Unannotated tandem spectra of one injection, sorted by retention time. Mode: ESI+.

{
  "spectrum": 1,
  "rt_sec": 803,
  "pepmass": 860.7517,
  "Mz": [561.4878, 563.5023, 573.4857, 575.5005, 587.5007, 589.5211, 601.5139, 603.5291, 800.4310, 843.7472],
  "ab": [87, 100, 9, 56, 36, 22, 63, 29, 12, 25]
}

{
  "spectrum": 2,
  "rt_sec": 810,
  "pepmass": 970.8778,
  "Mz": [88.1129, 601.5150, 621.2971, 673.6075, 845.5402, 875.5928, 885.7629, 905.6416, 910.7819, 970.8692],
  "ab": [12, 1, 1, 2, 7, 2, 2, 2, 3, 100]
}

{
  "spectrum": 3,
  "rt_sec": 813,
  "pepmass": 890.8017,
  "Mz": [577.5178, 589.5165, 590.5281, 591.5330, 593.5498, 603.5321, 605.5441, 617.5469, 873.7873, 890.8091],
  "ab": [4, 3, 2, 31, 3, 16, 2, 4, 2, 100]
}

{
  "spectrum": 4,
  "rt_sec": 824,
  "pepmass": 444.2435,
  "Mz": [133.0854, 165.0897, 185.1158, 315.1812, 340.0071, 356.0324, 371.2254, 427.3054, 427.3783, 444.2451],
  "ab": [10, 5, 13, 66, 7, 5, 6, 100, 72, 63]
}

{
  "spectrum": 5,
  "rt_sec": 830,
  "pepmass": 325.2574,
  "Mz": [88.1131, 102.1319, 181.0618, 220.9733, 221.0086, 223.1076, 238.1558, 242.1827, 264.9894, 325.2549],
  "ab": [100, 9, 7, 11, 11, 9, 15, 8, 35, 60]
}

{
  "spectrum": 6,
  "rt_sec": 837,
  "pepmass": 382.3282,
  "Mz": [88.1139, 102.1289, 213.1204, 217.9288, 261.9547, 262.0403, 277.9869, 295.2067, 321.9615, 322.2317],
  "ab": [100, 21, 24, 13, 15, 15, 13, 21, 16, 22]
}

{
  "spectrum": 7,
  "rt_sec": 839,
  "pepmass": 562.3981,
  "Mz": [88.1134, 392.1910, 413.2895, 442.0960, 460.2184, 477.2388, 479.2768, 502.0655, 504.1976, 562.3936],
  "ab": [14, 4, 4, 4, 4, 3, 3, 9, 8, 100]
}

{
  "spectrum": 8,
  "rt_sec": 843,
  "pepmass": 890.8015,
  "Mz": [577.5151, 589.5164, 590.5241, 591.5300, 593.5406, 603.5339, 604.5421, 605.5459, 617.5453, 890.8076],
  "ab": [3, 3, 1, 29, 2, 14, 1, 2, 5, 100]
}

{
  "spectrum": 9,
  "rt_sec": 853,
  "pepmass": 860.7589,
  "Mz": [561.4882, 563.5010, 575.5012, 587.5021, 589.5148, 601.5176, 603.5273, 800.4381, 843.7448, 860.7672],
  "ab": [20, 23, 11, 7, 4, 15, 7, 5, 3, 100]
}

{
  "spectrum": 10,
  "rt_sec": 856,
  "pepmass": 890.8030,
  "Mz": [577.5157, 589.5162, 590.5129, 591.5318, 592.5347, 593.5487, 603.5340, 617.5419, 873.7855, 890.8088],
  "ab": [3, 4, 2, 27, 2, 3, 14, 4, 2, 100]
}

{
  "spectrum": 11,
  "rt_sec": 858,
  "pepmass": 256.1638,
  "Mz": [89.0618, 105.0351, 127.0866, 133.0870, 154.9760, 163.0749, 177.1132, 195.9538, 214.1536, 239.1492],
  "ab": [6, 8, 7, 11, 7, 22, 6, 17, 6, 100]
}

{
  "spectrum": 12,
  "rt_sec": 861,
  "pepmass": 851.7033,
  "Mz": [549.4868, 550.4896, 551.5012, 552.5058, 571.4679, 577.5165, 578.5203, 580.5259, 606.5497, 851.7025],
  "ab": [1, 2, 6, 9, 1, 11, 20, 1, 1, 100]
}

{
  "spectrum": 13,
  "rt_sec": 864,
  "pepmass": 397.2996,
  "Mz": [88.1137, 102.1284, 155.0324, 173.0445, 276.9483, 285.1651, 293.0005, 336.9704, 337.0978, 339.1554],
  "ab": [44, 23, 12, 17, 60, 21, 12, 100, 13, 24]
}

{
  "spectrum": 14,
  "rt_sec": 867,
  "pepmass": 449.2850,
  "Mz": [59.0634, 102.1250, 387.0941, 388.9419, 449.2872],
  "ab": [14, 1, 2, 4, 100]
}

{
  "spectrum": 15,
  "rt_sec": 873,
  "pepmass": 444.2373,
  "Mz": [102.1278, 121.0645, 133.0847, 165.0887, 185.1180, 315.1803, 371.2234, 427.3025, 427.3768, 444.2386],
  "ab": [8, 6, 8, 6, 6, 63, 11, 100, 45, 82]
}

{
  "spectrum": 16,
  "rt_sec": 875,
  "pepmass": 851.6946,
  "Mz": [549.4890, 550.4893, 551.5028, 552.5037, 571.4702, 576.5051, 577.5153, 578.5209, 606.5527, 851.7038],
  "ab": [1, 3, 7, 10, 1, 1, 13, 21, 2, 100]
}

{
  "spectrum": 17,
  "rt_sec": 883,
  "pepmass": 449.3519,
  "Mz": [59.0634, 102.1292, 256.9936, 265.1623, 284.9904, 328.9634, 366.1837, 367.1107, 387.0871, 397.9305],
  "ab": [100, 7, 8, 6, 8, 9, 24, 8, 17, 8]
}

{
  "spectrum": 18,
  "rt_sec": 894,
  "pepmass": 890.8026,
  "Mz": [577.5133, 589.5161, 590.5170, 591.5305, 593.5424, 603.5309, 605.5454, 617.5508, 873.7694, 890.8064],
  "ab": [3, 3, 2, 27, 3, 12, 2, 4, 2, 100]
}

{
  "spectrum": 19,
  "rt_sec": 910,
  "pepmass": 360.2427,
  "Mz": [85.0307, 105.0335, 127.0392, 145.0494, 163.0594, 163.0746, 325.1125, 343.1255, 343.1559, 360.2374],
  "ab": [20, 20, 43, 61, 41, 100, 55, 19, 28, 14]
}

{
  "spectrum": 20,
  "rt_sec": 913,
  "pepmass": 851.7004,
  "Mz": [549.4899, 550.4833, 551.5027, 552.5005, 571.4710, 577.5160, 578.5198, 606.5424, 764.6180, 851.7060],
  "ab": [1, 1, 7, 11, 1, 12, 23, 1, 1, 100]
}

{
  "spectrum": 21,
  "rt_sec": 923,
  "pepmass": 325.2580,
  "Mz": [88.1128, 104.9922, 127.0895, 224.1154, 238.1613, 242.1871, 264.9897, 265.0097, 265.0371, 325.2617],
  "ab": [99, 7, 8, 8, 17, 17, 26, 8, 24, 100]
}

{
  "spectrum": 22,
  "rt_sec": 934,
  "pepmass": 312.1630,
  "Mz": [73.0303, 89.0607, 121.0636, 133.0847, 183.1010, 239.1493, 267.1453, 295.1882, 295.2254, 312.1655],
  "ab": [11, 6, 8, 9, 62, 40, 19, 19, 7, 100]
}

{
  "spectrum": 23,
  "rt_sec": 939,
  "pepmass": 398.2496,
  "Mz": [80.9501, 88.1132, 102.1305, 269.1031, 277.9422, 313.0150, 337.9663, 337.9818, 338.9710, 353.9781],
  "ab": [5, 100, 6, 91, 9, 15, 5, 21, 71, 16]
}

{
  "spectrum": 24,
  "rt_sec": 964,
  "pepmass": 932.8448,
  "Mz": [603.5322, 604.5339, 605.5422, 631.5626, 632.5651, 633.5776, 635.5958, 659.5904, 915.8173, 932.8536],
  "ab": [9, 3, 8, 9, 2, 22, 3, 2, 3, 100]
}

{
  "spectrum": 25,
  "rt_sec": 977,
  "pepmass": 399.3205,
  "Mz": [88.1131, 102.1290, 256.9633, 279.0593, 299.1668, 317.2084, 338.9665, 339.1520, 381.3123, 399.3235],
  "ab": [9, 3, 34, 4, 4, 5, 100, 7, 5, 38]
}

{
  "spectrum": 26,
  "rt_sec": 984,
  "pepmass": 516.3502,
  "Mz": [88.1135, 121.0657, 165.0911, 209.1152, 233.1874, 277.2223, 359.2044, 456.2247, 471.3346, 516.3502],
  "ab": [1, 1, 3, 1, 2, 2, 7, 2, 10, 100]
}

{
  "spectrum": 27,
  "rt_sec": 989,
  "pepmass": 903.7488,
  "Mz": [601.5158, 602.5187, 603.5318, 604.5358, 605.5437, 606.5500, 621.4859, 623.4990, 886.7854, 903.7372],
  "ab": [4, 5, 21, 38, 3, 4, 1, 1, 3, 100]
}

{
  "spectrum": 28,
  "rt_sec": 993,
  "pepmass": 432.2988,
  "Mz": [88.1140, 89.0613, 102.1290, 354.9369, 371.9512, 371.9657, 372.0024, 379.9203, 415.2518],
  "ab": [41, 7, 86, 4, 42, 11, 15, 18, 100]
}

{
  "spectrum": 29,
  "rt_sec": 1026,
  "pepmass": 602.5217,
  "Mz": [88.1125, 212.1189, 417.2565, 481.2182, 515.3072, 525.2097, 542.3550, 585.4135, 585.4413, 602.5201],
  "ab": [30, 9, 8, 3, 2, 3, 2, 2, 3, 100]
}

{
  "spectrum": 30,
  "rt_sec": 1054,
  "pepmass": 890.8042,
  "Mz": [577.5153, 589.5156, 590.5240, 591.5323, 593.5418, 602.5017, 603.5347, 605.5501, 617.5452, 890.8088],
  "ab": [4, 3, 2, 28, 2, 2, 16, 1, 3, 100]
}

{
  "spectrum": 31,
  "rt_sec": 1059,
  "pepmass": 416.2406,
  "Mz": [88.1135, 133.0877, 235.8962, 295.9659, 311.9250, 337.9093, 355.9461, 356.9317, 371.2297, 399.2175],
  "ab": [100, 5, 6, 7, 6, 6, 10, 5, 7, 23]
}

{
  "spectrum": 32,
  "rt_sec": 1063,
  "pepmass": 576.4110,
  "Mz": [102.1280, 121.0635, 227.1322, 277.2112, 459.2514, 471.1755, 516.1813, 516.2149, 559.3732, 576.4111],
  "ab": [4, 3, 3, 3, 3, 3, 8, 7, 9, 100]
}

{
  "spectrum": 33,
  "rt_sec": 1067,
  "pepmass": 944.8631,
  "Mz": [59.0643, 88.1135, 944.8585],
  "ab": [1, 10, 100]
}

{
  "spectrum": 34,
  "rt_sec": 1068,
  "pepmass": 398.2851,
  "Mz": [59.0685, 73.0284, 88.1148, 131.0700, 235.9774, 269.0976, 269.1176, 381.2672, 398.2834],
  "ab": [4, 9, 41, 13, 4, 27, 5, 16, 100]
}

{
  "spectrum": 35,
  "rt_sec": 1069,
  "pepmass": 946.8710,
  "Mz": [59.0618, 88.1128, 601.5244, 943.8678, 946.8704],
  "ab": [1, 11, 1, 1, 100]
}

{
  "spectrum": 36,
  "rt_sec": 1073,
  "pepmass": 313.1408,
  "Mz": [91.0550, 149.0224, 164.9181, 184.1027, 205.0849, 240.1520, 268.1432, 295.1448, 296.2258, 313.1404],
  "ab": [71, 100, 13, 9, 32, 12, 17, 8, 12, 78]
}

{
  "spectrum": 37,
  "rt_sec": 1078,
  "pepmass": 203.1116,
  "Mz": [82.9985, 98.9738, 101.0100, 143.0544, 203.1109],
  "ab": [72, 7, 43, 100, 28]
}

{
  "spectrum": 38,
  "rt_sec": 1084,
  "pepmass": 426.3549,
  "Mz": [83.0907, 88.1126, 100.1086, 100.1158, 216.9680, 217.9680, 260.0133, 304.0077, 322.0190, 365.9384],
  "ab": [25, 100, 37, 73, 20, 72, 45, 40, 50, 35]
}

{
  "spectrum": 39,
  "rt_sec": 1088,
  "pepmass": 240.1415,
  "Mz": [73.0279, 127.0891, 133.0811, 133.0917, 180.9793, 195.1225, 205.1087, 223.1176],
  "ab": [17, 38, 8, 4, 18, 86, 5, 100]
}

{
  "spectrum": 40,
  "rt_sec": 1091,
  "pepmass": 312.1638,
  "Mz": [73.0307, 133.0885, 165.0936, 183.1015, 195.1225, 239.1415, 239.1551, 267.1440, 295.1429, 312.1657],
  "ab": [27, 29, 5, 98, 6, 58, 55, 100, 66, 68]
}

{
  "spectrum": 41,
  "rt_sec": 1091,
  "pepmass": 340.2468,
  "Mz": [98.9783, 100.1087, 102.1287, 159.9995, 211.0992, 220.0686, 256.9640, 340.2485],
  "ab": [13, 2, 7, 3, 34, 13, 18, 100]
}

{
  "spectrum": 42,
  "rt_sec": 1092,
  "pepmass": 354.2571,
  "Mz": [88.1123, 117.0178, 207.1059, 225.1086, 252.1713, 267.1520, 271.1288, 319.2178, 337.2234, 354.2599],
  "ab": [7, 8, 26, 8, 9, 12, 9, 13, 10, 100]
}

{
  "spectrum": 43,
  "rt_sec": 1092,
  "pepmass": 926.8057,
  "Mz": [100.1101, 599.4843, 603.5276, 605.5521, 627.5322, 629.5555, 909.7725, 926.8121],
  "ab": [4, 37, 73, 55, 75, 84, 45, 100]
}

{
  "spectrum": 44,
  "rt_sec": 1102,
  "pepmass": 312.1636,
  "Mz": [73.0311, 89.0596, 121.0681, 133.0861, 183.1038, 239.1480, 249.1300, 267.1449, 295.2227, 312.1660],
  "ab": [10, 8, 12, 12, 53, 45, 6, 32, 15, 100]
}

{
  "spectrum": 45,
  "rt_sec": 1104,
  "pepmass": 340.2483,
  "Mz": [57.0742, 73.0291, 98.9751, 158.9914, 159.0341, 211.0984, 211.1480, 219.9147, 340.2483],
  "ab": [21, 8, 2, 6, 6, 79, 3, 10, 100]
}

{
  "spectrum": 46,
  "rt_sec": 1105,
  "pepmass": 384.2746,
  "Mz": [73.0315, 121.0641, 165.0919, 217.9650, 227.1183, 255.1189, 255.1313, 322.9701, 323.9931, 384.2726],
  "ab": [11, 9, 9, 15, 8, 40, 8, 12, 12, 100]
}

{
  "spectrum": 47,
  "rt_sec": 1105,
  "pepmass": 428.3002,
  "Mz": [57.0753, 88.1121, 100.1168, 102.1299, 121.0663, 165.0957, 271.1529, 299.1449, 307.9043, 428.3016],
  "ab": [2, 5, 2, 14, 6, 5, 23, 12, 2, 100]
}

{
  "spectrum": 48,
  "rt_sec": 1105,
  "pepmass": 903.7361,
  "Mz": [601.5130, 602.5090, 603.5077, 603.5325, 604.5340, 606.5457, 629.5522, 630.5318, 900.8959, 903.7341],
  "ab": [2, 6, 2, 28, 60, 12, 2, 1, 3, 100]
}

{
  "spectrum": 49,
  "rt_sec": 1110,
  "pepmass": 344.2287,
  "Mz": [98.9855, 152.0598, 153.0757, 174.9929, 215.0337, 250.9993, 327.0057, 327.0778, 327.1908],
  "ab": [26, 4, 6, 17, 3, 21, 67, 100, 10]
}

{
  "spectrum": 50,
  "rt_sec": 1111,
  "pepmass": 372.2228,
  "Mz": [89.0644, 133.0832, 271.1403, 283.1737, 327.0092, 327.2021, 355.1107, 355.2002, 355.2224, 372.2218],
  "ab": [6, 7, 8, 10, 14, 75, 72, 100, 6, 87]
}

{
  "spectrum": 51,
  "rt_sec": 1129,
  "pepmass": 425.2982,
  "Mz": [172.9793, 215.0269, 259.0199, 260.9579, 260.9934, 304.9645, 321.0110, 364.9752, 364.9995, 425.3026],
  "ab": [100, 37, 17, 17, 49, 30, 29, 26, 63, 52]
}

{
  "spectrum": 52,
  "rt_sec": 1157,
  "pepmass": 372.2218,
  "Mz": [73.0312, 89.0615, 133.0853, 177.1118, 327.0087, 327.1985, 355.0682, 355.1085, 355.1959, 372.2209],
  "ab": [6, 5, 14, 8, 3, 41, 2, 46, 49, 100]
}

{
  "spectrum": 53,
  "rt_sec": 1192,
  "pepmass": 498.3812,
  "Mz": [88.1130, 344.9469, 372.9679, 385.0074, 403.0215, 498.3765],
  "ab": [14, 21, 100, 10, 7, 66]
}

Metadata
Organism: Homo sapiens
Study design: Study of how chronic exercise training and an acute exercise session affect metabolic risk factors and adipose tissue in overweight adults. Adipose tissue was sampled before and one hour after a 1 h exercise session. Pooled plasma, lipid standards and experiment pools serve as controls.
This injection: method: QTOF positive mode; treatment: before acute exercise; material: subcutaneous adipose tissue
Dataset: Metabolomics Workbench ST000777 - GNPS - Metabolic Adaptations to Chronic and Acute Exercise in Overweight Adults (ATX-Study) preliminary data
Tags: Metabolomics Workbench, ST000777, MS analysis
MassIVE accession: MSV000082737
